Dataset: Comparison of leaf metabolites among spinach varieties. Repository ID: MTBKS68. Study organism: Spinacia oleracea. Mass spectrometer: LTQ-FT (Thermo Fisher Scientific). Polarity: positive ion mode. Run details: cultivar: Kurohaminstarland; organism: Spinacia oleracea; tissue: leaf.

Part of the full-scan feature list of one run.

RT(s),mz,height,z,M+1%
1435,475.043,1.4e4,-,-
1435,1054.149,1.2e4,-,-
1435,1353.258,8.5e3,-,-
1437,1015.198,5.4e4,1,44
1437,1370.287,3.4e4,1,48
1437,376.032,2.8e4,-,-
1437,948.348,2.4e4,1,38
1437,1037.166,8.3e3,-,-
1437,189.018,4.9e3,-,-
1439,527.076,4.7e4,-,-
1439,677.134,4.2e4,1,37
1439,1032.167,1.2e4,1,73
1439,509.092,7.1e3,-,-
1441,823.171,1.4e4,-,-
1443,853.385,5.4e4,-,-
1443,947.344,4.7e4,-,-
1443,142.097,2.5e4,-,-
1443,1053.144,2.2e4,-,-
1443,699.104,1.9e4,1,53
1443,731.054,1.6e4,-,-
1443,694.135,1.5e4,-,-
1443,653.300,9.1e3,-,-
1443,207.159,6.9e3,-,-
1443,239.211,6.5e3,-,-
1446,377.041,4.6e4,-,-
1446,459.071,2.0e4,-,-
1446,376.042,1.9e4,-,-
1446,464.049,1.6e4,-,-
1446,249.206,1.6e4,-,-
1449,376.045,6.7e3,-,-
1449,610.268,6.0e3,-,-
1453,610.211,9.1e3,-,-
1455,533.129,5.3e4,-,-
1455,477.139,2.5e4,-,-
1455,1119.724,1.4e4,-,-
1455,235.183,1.3e4,-,-
1455,324.207,7.0e3,-,-
1457,540.612,3.9e4,-,-
1457,509.129,3.1e4,-,-
1457,810.378,1.1e4,2,89
